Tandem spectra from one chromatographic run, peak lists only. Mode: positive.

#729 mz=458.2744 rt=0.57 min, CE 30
{"peaks": [[61.295, 51], [72.780, 48], [88.112, 100], [101.635, 46], [140.500, 43], [296.388, 49], [309.736, 42], [328.490, 47], [369.422, 55]]}

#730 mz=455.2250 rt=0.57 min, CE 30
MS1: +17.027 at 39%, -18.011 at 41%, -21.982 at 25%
{"peaks": [[55.542, 68], [55.648, 77], [59.060, 100], [111.081, 80], [184.436, 82], [233.308, 90]]}

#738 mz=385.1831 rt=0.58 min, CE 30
{"peaks": [[67.990, 68], [97.065, 100], [109.065, 71], [123.042, 84], [137.057, 77]]}

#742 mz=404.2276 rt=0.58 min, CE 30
{"peaks": [[88.112, 100], [99.044, 45], [118.041, 39], [123.080, 51], [196.158, 35], [242.795, 31], [333.807, 36], [376.817, 32]]}

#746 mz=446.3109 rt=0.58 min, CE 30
{"peaks": [[76.097, 29], [88.112, 100], [101.059, 25], [251.162, 25], [254.213, 27]]}

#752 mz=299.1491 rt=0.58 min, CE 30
{"peaks": [[55.768, 74], [58.476, 84], [60.970, 78], [75.344, 77], [101.253, 87], [106.837, 79], [139.571, 93], [205.733, 95], [299.145, 100]]}

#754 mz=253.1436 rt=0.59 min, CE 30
{"peaks": [[123.080, 76], [137.095, 69], [195.102, 79], [253.140, 100]]}

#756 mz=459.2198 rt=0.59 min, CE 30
{"peaks": [[59.060, 100], [64.411, 80], [98.410, 74], [99.145, 76], [137.056, 88], [159.033, 75], [179.726, 81], [271.643, 78]]}

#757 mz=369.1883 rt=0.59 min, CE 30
{"peaks": [[61.281, 74], [119.087, 59], [209.078, 91], [369.189, 100]]}

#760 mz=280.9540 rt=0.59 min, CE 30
{"peaks": [[95.995, 22], [104.992, 100], [123.081, 21], [137.097, 19]]}

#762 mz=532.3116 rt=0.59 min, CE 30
{"peaks": [[57.558, 39], [88.112, 100], [117.177, 44], [184.803, 43], [411.624, 39]]}

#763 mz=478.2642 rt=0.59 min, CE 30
{"peaks": [[95.085, 100], [99.044, 88], [115.076, 82], [165.944, 70]]}

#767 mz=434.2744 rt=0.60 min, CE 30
{"peaks": [[55.010, 31], [81.020, 31], [88.112, 100], [97.065, 64], [99.044, 56], [123.080, 38]]}

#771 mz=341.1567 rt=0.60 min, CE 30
{"peaks": [[123.117, 48], [173.843, 44], [209.078, 100], [341.156, 76]]}

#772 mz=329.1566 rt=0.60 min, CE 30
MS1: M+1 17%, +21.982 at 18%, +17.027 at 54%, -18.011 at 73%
{"peaks": [[50.417, 59], [255.121, 67], [264.598, 59], [299.650, 62], [329.158, 100]]}

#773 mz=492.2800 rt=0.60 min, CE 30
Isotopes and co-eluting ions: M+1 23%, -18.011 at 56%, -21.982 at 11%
{"peaks": [[68.951, 34], [88.112, 49], [97.064, 53], [99.044, 47], [180.111, 32], [273.090, 39], [363.172, 100], [418.435, 33]]}

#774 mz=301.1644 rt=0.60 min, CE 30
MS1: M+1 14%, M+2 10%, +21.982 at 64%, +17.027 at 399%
{"peaks": [[173.703, 100]]}

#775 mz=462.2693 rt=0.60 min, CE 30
{"peaks": [[88.112, 100], [97.065, 43], [101.060, 40], [102.128, 48]]}

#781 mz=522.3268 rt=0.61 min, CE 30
{"peaks": [[88.112, 100], [94.528, 59], [94.982, 51], [171.461, 57]]}

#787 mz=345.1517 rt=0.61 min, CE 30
{"peaks": [[78.082, 48], [83.888, 48], [83.981, 48], [88.112, 100], [89.059, 57], [112.080, 51], [129.106, 53], [147.071, 47], [262.122, 57]]}

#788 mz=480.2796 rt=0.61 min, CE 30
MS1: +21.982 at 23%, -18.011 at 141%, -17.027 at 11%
{"peaks": [[65.198, 94], [88.112, 100], [104.565, 79], [156.275, 88], [298.581, 85]]}

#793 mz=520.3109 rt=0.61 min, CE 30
{"peaks": [[56.058, 27], [88.112, 70], [89.059, 93], [97.065, 36], [99.044, 34], [103.009, 30], [113.060, 100], [133.086, 69], [135.856, 29], [240.175, 33], [243.760, 29], [435.785, 27], [456.937, 30]]}

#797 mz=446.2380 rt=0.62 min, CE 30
{"peaks": [[56.005, 21], [88.112, 100], [119.086, 52], [135.081, 27]]}

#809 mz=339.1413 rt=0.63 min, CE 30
{"peaks": [[95.085, 71], [96.876, 60], [109.101, 100], [117.984, 83], [178.893, 61], [231.062, 72], [321.279, 85]]}

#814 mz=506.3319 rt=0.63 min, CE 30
{"peaks": [[88.112, 100], [99.044, 25], [121.101, 29], [123.080, 28]]}

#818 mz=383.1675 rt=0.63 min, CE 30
{"peaks": [[97.064, 73], [121.063, 89], [123.080, 100], [128.071, 84], [172.148, 66], [311.952, 66]]}

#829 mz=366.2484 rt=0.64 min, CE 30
{"peaks": [[55.051, 97], [66.190, 88], [68.567, 89], [86.649, 79], [92.350, 100], [100.801, 87], [325.423, 91], [348.005, 94]]}

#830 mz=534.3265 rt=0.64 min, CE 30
{"peaks": [[88.112, 95], [99.044, 100], [113.059, 93], [119.085, 71], [125.095, 57], [153.866, 57], [165.849, 53], [339.290, 85]]}

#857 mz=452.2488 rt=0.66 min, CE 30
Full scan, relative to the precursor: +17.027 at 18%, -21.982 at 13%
{"peaks": [[60.081, 75], [88.112, 100], [89.059, 94], [102.127, 86], [113.059, 75], [133.086, 84], [159.065, 74], [412.098, 67]]}

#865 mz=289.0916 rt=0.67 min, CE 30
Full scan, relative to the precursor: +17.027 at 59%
{"peaks": [[88.075, 35], [99.044, 43], [106.086, 85], [116.863, 34], [145.050, 93], [189.076, 100], [238.732, 33], [256.250, 30]]}

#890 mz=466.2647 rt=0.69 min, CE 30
{"peaks": [[55.018, 27], [196.072, 23], [213.099, 15], [225.111, 20], [253.129, 100]]}

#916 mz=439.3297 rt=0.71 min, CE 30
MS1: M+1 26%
{"peaks": [[54.622, 4], [85.707, 4], [125.595, 4], [202.180, 100], [339.947, 5]]}

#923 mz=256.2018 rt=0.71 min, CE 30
{"peaks": [[89.059, 32], [154.123, 89], [155.118, 100], [168.077, 78], [180.174, 44], [181.133, 31], [198.124, 40], [238.217, 84], [239.149, 26]]}

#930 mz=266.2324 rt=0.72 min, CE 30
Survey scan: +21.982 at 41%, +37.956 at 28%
{"peaks": [[60.081, 100], [62.982, 61], [128.070, 7], [198.981, 5]]}

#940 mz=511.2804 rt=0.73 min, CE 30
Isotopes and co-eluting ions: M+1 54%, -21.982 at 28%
{"peaks": [[97.076, 100], [124.893, 3], [155.136, 3], [267.061, 11]]}

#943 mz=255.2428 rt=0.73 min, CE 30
{"peaks": [[85.065, 6], [104.992, 21], [121.101, 6], [155.118, 6], [156.137, 7], [224.770, 6], [231.100, 6], [237.197, 9], [238.218, 7], [255.244, 100]]}

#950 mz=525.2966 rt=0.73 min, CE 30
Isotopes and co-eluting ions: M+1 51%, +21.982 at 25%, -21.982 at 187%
{"peaks": [[60.080, 6], [111.091, 100], [525.292, 27]]}

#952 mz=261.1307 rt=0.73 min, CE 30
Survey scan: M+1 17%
{"peaks": [[96.922, 5], [149.139, 2], [175.222, 2], [261.131, 100]]}

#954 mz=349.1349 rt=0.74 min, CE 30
{"peaks": [[60.081, 4], [62.982, 20], [267.030, 2], [267.060, 100], [268.064, 5], [349.134, 26]]}

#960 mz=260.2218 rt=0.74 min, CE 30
{"peaks": [[78.046, 34], [96.922, 84], [234.806, 33], [260.223, 100]]}

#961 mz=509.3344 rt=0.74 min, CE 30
{"peaks": [[196.209, 64], [262.982, 100], [327.132, 82], [461.008, 64]]}

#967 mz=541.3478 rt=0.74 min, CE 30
{"peaks": [[73.093, 3], [84.080, 4], [127.123, 100], [140.144, 7], [187.070, 3], [202.108, 6], [341.243, 5], [438.196, 5], [459.175, 6], [541.350, 14]]}

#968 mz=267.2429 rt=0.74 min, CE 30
{"peaks": [[104.992, 100], [186.995, 13]]}

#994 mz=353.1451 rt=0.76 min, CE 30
{"peaks": [[60.996, 6], [85.064, 7], [123.117, 8], [196.072, 23], [213.097, 36], [253.129, 100], [267.847, 5], [297.155, 9], [353.146, 88]]}

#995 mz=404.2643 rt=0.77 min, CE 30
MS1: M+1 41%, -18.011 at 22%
{"peaks": [[51.949, 35], [60.081, 100], [88.112, 48], [103.921, 34], [174.994, 30], [184.170, 42], [283.158, 33], [404.259, 93]]}

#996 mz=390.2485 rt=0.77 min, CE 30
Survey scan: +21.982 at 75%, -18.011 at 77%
{"peaks": [[60.081, 73], [102.091, 76], [163.147, 31], [290.233, 70], [317.850, 32], [383.978, 32], [390.250, 100]]}

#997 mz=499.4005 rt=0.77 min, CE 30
{"peaks": [[60.081, 9], [184.169, 100], [252.737, 6], [348.409, 7], [499.404, 36]]}

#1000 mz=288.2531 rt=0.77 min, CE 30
{"peaks": [[60.081, 47], [90.092, 21], [99.044, 27], [106.086, 31], [109.102, 26], [111.080, 22], [123.117, 20], [125.879, 18], [135.116, 20], [145.049, 21], [189.076, 30], [288.255, 100]]}

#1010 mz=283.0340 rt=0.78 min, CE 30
{"peaks": [[50.974, 68], [89.060, 85], [104.992, 100], [265.227, 75]]}

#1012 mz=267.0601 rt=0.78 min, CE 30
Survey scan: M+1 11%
{"peaks": [[62.982, 56], [89.060, 35], [104.992, 100], [210.185, 27]]}

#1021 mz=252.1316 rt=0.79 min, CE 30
{"peaks": [[60.081, 8], [234.223, 12], [252.132, 100]]}

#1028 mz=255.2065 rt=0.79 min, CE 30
{"peaks": [[84.997, 14], [104.887, 15], [109.065, 15], [109.100, 17], [113.076, 23], [114.072, 30], [121.102, 15], [123.116, 28], [125.096, 15], [127.112, 17], [169.048, 12], [237.196, 25], [238.217, 49], [255.208, 100]]}

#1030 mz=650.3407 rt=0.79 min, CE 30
{"peaks": [[133.815, 24], [184.073, 51], [236.137, 100]]}

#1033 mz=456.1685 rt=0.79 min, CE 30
{"peaks": [[52.983, 47], [76.950, 46], [102.091, 42], [116.106, 52], [124.034, 39], [137.050, 42], [184.168, 57], [191.793, 42], [282.925, 48], [456.168, 100]]}

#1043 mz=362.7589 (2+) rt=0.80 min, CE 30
{"peaks": [[88.076, 10], [102.091, 48], [123.116, 25], [140.143, 7], [171.125, 7], [202.107, 20], [212.164, 12], [220.118, 39], [234.177, 5], [284.185, 5], [292.699, 9], [312.714, 31], [313.216, 8], [341.244, 8], [362.759, 100], [541.348, 25], [542.352, 8], [585.374, 15]]}

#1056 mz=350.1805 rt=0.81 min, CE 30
{"peaks": [[52.281, 13], [60.081, 100], [106.616, 12], [184.170, 51]]}

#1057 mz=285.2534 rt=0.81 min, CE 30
{"peaks": [[57.976, 24], [88.112, 42], [100.112, 28], [123.117, 50], [128.071, 25], [130.122, 65], [156.138, 44], [162.077, 25], [214.960, 20], [267.249, 24], [285.257, 100]]}

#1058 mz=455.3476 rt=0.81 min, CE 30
{"peaks": [[102.091, 44], [184.169, 28], [455.347, 100]]}

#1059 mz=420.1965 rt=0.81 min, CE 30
{"peaks": [[60.081, 100], [82.841, 63], [111.343, 60], [131.823, 62], [192.211, 53]]}

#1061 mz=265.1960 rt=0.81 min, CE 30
{"peaks": [[60.081, 100], [102.091, 76], [104.992, 39], [109.064, 44], [123.117, 80], [146.117, 61], [206.190, 41], [247.170, 69]]}

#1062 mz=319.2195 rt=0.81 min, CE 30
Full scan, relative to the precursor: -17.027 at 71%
{"peaks": [[102.091, 29], [171.136, 8], [178.097, 9], [218.129, 26], [219.133, 14], [319.223, 100]]}

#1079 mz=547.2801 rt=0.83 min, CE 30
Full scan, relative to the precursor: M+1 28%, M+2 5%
{"peaks": [[133.076, 100]]}

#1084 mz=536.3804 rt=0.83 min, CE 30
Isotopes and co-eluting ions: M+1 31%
{"peaks": [[137.893, 4], [184.073, 5], [184.169, 73], [197.974, 4], [209.060, 5], [396.264, 6], [436.288, 22], [536.381, 100]]}

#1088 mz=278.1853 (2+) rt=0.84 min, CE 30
{"peaks": [[91.414, 8], [98.807, 8], [115.075, 15], [120.873, 9], [123.116, 39], [140.144, 12], [149.023, 36], [159.066, 19], [165.345, 10], [171.125, 100], [171.627, 19], [202.108, 14], [216.123, 50], [258.170, 56], [278.184, 57], [356.823, 9], [397.308, 11]]}

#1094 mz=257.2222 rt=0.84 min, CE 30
{"peaks": [[95.085, 44], [102.091, 49], [113.096, 91], [121.101, 41], [123.117, 100], [142.105, 34], [158.117, 65], [171.103, 36], [198.125, 61], [199.180, 88], [222.156, 39], [239.216, 42]]}

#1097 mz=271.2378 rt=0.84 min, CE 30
{"peaks": [[58.065, 100], [84.081, 34], [87.091, 34], [109.102, 46], [113.060, 31], [123.117, 61], [127.075, 38], [127.112, 53], [167.108, 35], [253.236, 33]]}

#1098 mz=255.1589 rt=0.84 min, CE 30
{"peaks": [[83.086, 27], [85.064, 26], [107.085, 35], [109.101, 51], [111.045, 34], [111.080, 39], [113.075, 29], [125.097, 48], [127.112, 30], [135.117, 27], [137.097, 29], [139.123, 31], [141.091, 42], [177.164, 28], [179.107, 28], [195.139, 34], [237.146, 28], [255.155, 100]]}

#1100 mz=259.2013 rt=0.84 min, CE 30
{"peaks": [[50.903, 30], [59.049, 37], [83.049, 40], [86.096, 100], [93.890, 36], [123.116, 45], [146.117, 44], [154.160, 62], [203.063, 48], [242.211, 46]]}

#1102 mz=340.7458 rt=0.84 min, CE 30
{"peaks": [[58.065, 100], [88.113, 44], [95.085, 39], [99.080, 49], [123.117, 72], [231.144, 47], [340.744, 43]]}

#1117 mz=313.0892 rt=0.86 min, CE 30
{"peaks": [[109.065, 56], [109.101, 88], [122.983, 47], [155.033, 64], [165.921, 60], [212.758, 50], [277.145, 51], [281.974, 47], [313.087, 100]]}

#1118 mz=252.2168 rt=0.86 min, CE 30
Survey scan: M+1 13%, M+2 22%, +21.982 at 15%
{"peaks": [[89.059, 100], [103.063, 32], [135.116, 49], [150.031, 37], [234.186, 67], [234.219, 53], [235.169, 32], [247.094, 32]]}

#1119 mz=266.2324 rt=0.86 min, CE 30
{"peaks": [[60.081, 100], [65.959, 3], [83.106, 3], [112.076, 3], [248.199, 4]]}

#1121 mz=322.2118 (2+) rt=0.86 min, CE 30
{"peaks": [[79.270, 28], [86.450, 24], [100.112, 55], [102.091, 48], [123.117, 31], [127.351, 26], [159.065, 39], [193.139, 61], [200.073, 24], [215.152, 70], [216.124, 31], [272.167, 41], [322.209, 100], [346.221, 33], [460.256, 38]]}

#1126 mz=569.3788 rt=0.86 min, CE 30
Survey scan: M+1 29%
{"peaks": [[72.081, 35], [155.118, 16], [166.160, 18], [298.202, 41], [362.758, 48], [386.336, 17], [437.332, 24], [569.384, 100]]}

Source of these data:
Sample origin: Caenorhabditis elegans
MS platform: Thermo Orbitrap ID-X Tribrid
Study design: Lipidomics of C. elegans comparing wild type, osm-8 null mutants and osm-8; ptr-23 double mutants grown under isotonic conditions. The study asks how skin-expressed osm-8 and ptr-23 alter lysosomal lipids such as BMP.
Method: positive mode lipidomics, C18
Material: whole worms (day 1 adults)
Time: day 1 adult
Genotype: osm-8(dr170) mutant
Medium: NGM plates with OP50, 51 mM NaCl
Project: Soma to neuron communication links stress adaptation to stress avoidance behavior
